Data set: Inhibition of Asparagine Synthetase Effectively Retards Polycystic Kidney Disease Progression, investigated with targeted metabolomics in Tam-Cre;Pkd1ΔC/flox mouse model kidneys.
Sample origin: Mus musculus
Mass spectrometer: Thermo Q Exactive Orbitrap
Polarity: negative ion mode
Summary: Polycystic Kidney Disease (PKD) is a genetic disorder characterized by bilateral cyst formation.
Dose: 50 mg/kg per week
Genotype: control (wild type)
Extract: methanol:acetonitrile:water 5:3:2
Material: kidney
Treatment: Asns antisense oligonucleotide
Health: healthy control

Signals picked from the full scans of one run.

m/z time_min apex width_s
740.525 3.75 5.7e5 2
788.523 3.75 5.6e5 2
231.087 3.75 5.0e5 3
834.529 3.75 4.7e5 2
473.385 3.75 4.5e5 5
145.051 3.75 4.3e5 5
701.594 3.75 4.1e5 3
786.508 3.75 3.6e5 2
245.103 3.75 3.3e5 7
714.509 3.75 3.1e5 2
138.971 3.75 3.0e5 3
161.046 3.75 3.0e5 2
75.009 3.75 3.0e5 2
788.545 3.75 2.8e5 2
854.592 3.75 2.5e5 2
115.040 3.75 2.3e5 6
770.513 3.75 2.2e5 2
838.561 3.75 2.2e5 2
173.082 3.75 2.2e5 4
103.040 3.75 2.0e5 2
902.522 3.75 1.9e5 2
820.563 3.75 1.6e5 2
85.171 3.75 1.6e5 2
737.536 3.75 1.5e5 2
229.108 3.75 1.5e5 2
500.278 3.75 1.2e5 3
306.040 3.75 1.2e5 1
808.514 3.75 1.2e5 2
419.320 3.75 1.2e5 1
229.072 3.75 1.2e5 4
245.067 3.75 1.2e5 4
315.145 3.75 1.1e5 2
185.082 3.75 1.1e5 3
886.554 3.75 1.1e5 2
923.494 3.75 1.1e5 2
275.114 3.75 1.0e5 4
712.492 3.75 1.0e5 2
817.481 3.75 9.7e4 2
806.498 3.75 9.7e4 2
170.046 3.75 9.0e4 1
926.521 3.75 8.7e4 3
202.072 3.75 8.3e4 2
82.946 3.75 8.2e4 2
405.304 3.75 8.2e4 2
199.098 3.75 8.1e4 4
524.278 3.75 7.9e4 4
752.524 3.75 7.6e4 3
227.041 3.75 7.2e4 5
285.134 3.75 7.1e4 3
84.724 3.75 7.1e4 1
113.024 3.75 6.9e4 3
735.521 3.75 6.8e4 2
160.062 3.75 6.8e4 2
85.837 3.75 6.8e4 1
359.171 3.75 6.5e4 2
145.087 3.75 6.4e4 3
156.001 3.75 6.3e4 1
842.547 3.75 6.3e4 2
329.124 3.75 6.0e4 3
245.139 3.75 6.0e4 4
113.061 3.75 5.9e4 4
317.161 3.75 5.8e4 6
561.438 3.75 5.7e4 5
785.671 3.75 5.6e4 3
850.560 3.76 6.2e5 2
816.576 3.76 5.9e5 2
818.592 3.76 5.1e5 2
747.566 3.76 4.7e5 4
852.576 3.76 4.1e5 2
449.295 3.76 2.6e5 3
617.482 3.76 2.3e5 5
745.550 3.76 2.3e5 5
802.561 3.76 2.1e5 2
816.533 3.76 1.9e5 2
687.578 3.76 1.7e5 2
804.576 3.76 1.7e5 2
403.325 3.76 1.5e5 4
134.047 3.76 1.3e5 4
654.341 3.76 1.2e5 1
874.561 3.76 1.2e5 2
874.597 3.76 1.2e5 3
222.121 3.76 1.1e5 8
547.422 3.76 1.1e5 3
528.273 3.76 1.1e5 3
824.582 3.76 1.0e5 2
848.581 3.76 1.0e5 2
125.900 3.76 9.7e4 6
93.846 3.76 9.5e4 1
227.202 3.76 8.4e4 4
96.065 3.76 8.4e4 1
147.947 3.76 7.1e4 1
247.119 3.76 6.6e4 4
873.707 3.76 6.3e4 1
836.581 3.76 6.3e4 2
269.249 3.76 5.9e4 3
888.576 3.76 3.0e5 2
790.561 3.76 2.9e5 2
411.170 3.76 1.4e5 3
579.357 3.76 1.3e5 4
892.608 3.76 1.2e5 2
93.398 3.76 1.0e5 2
814.560 3.76 8.8e4 3
84.621 3.76 7.2e4 2
582.378 3.76 6.6e4 4
389.274 3.76 6.5e4 3
878.592 3.76 6.0e4 2
187.098 3.77 2.0e5 4
862.560 3.77 1.6e5 2
850.596 3.77 1.1e5 2
777.576 3.77 8.4e4 1
402.359 3.77 7.3e4 1
568.362 3.77 1.2e5 2
80.917 3.78 4.8e5 9
123.902 3.78 2.4e5 11
153.869 3.78 1.8e5 1
422.328 3.78 1.2e5 2
155.866 3.78 1.1e5 2
484.364 3.78 8.9e4 4
134.897 3.78 7.1e4 6
223.798 3.78 7.1e4 2
552.204 3.78 6.8e4 1
450.359 3.78 4.2e5 2
588.331 3.78 3.8e5 1
160.936 3.78 3.6e5 2
554.346 3.78 6.0e4 3
552.331 3.78 5.9e4 1
234.976 3.78 3.1e5 2
612.331 3.78 2.5e5 1
436.343 3.78 2.2e5 2
236.971 3.78 1.1e5 2
235.974 3.78 1.1e5 1
201.113 3.78 1.0e5 4
217.003 3.78 9.9e4 2
125.899 3.78 7.5e4 11
315.181 3.78 6.1e4 2
144.923 3.78 5.9e4 2
156.991 3.79 1.3e5 3
157.087 3.79 1.3e5 7
229.144 3.79 7.3e4 2
215.129 3.79 6.2e4 3
171.103 3.79 3.7e5 2
162.931 3.79 2.2e5 1
119.035 3.79 1.8e5 9
243.160 3.79 7.5e4 1
173.118 3.79 7.2e4 2
526.315 3.79 6.5e4 1
343.212 3.79 5.8e4 1
187.134 3.79 5.2e4 2
278.870 3.80 6.1e5 2
280.866 3.80 2.8e5 1
418.810 3.80 2.7e5 1
242.176 3.80 2.0e5 1
201.893 3.80 1.7e5 1
240.908 3.80 1.6e5 2
279.870 3.80 1.4e5 1
281.249 3.80 1.4e5 5
180.941 3.80 1.4e5 1
185.118 3.80 1.4e5 1
176.949 3.80 1.3e5 2
133.014 3.80 1.0e5 5
429.213 3.80 8.2e4 3
199.134 3.80 6.6e4 6
96.960 3.80 5.0e5 2
356.848 3.80 3.3e5 2
416.814 3.80 2.2e5 1
238.912 3.80 1.8e5 2
630.341 3.80 1.7e5 1
178.945 3.80 1.5e5 2
156.997 3.80 1.0e5 2
236.916 3.80 9.7e4 2
436.821 3.80 9.1e4 1
311.169 3.80 7.6e4 2
258.918 3.80 7.3e4 1
292.899 3.80 6.8e4 1
301.907 3.80 6.8e4 1
290.903 3.80 6.1e4 1
239.912 3.80 5.5e4 2
256.922 3.80 5.3e4 1
98.972 3.81 4.8e5 2
277.874 3.81 3.6e5 2
199.897 3.81 2.7e5 2
88.988 3.81 2.7e5 4
354.852 3.81 2.6e5 2
213.150 3.81 1.5e5 1
592.326 3.81 1.5e5 1
96.976 3.81 1.2e5 2
295.130 3.81 1.1e5 4
142.979 3.81 6.8e4 2
85.030 3.81 6.1e4 15
191.020 3.81 1.8e5 6
143.108 3.81 8.5e4 5
274.879 3.82 1.4e5 4
164.896 3.82 1.0e5 38
279.233 3.82 9.5e4 3
197.901 3.82 9.2e4 2
352.856 3.82 8.6e4 2
482.349 3.82 7.1e4 2
154.947 3.82 5.9e4 8
204.904 3.82 5.9e4 2
254.900 3.82 5.3e4 5
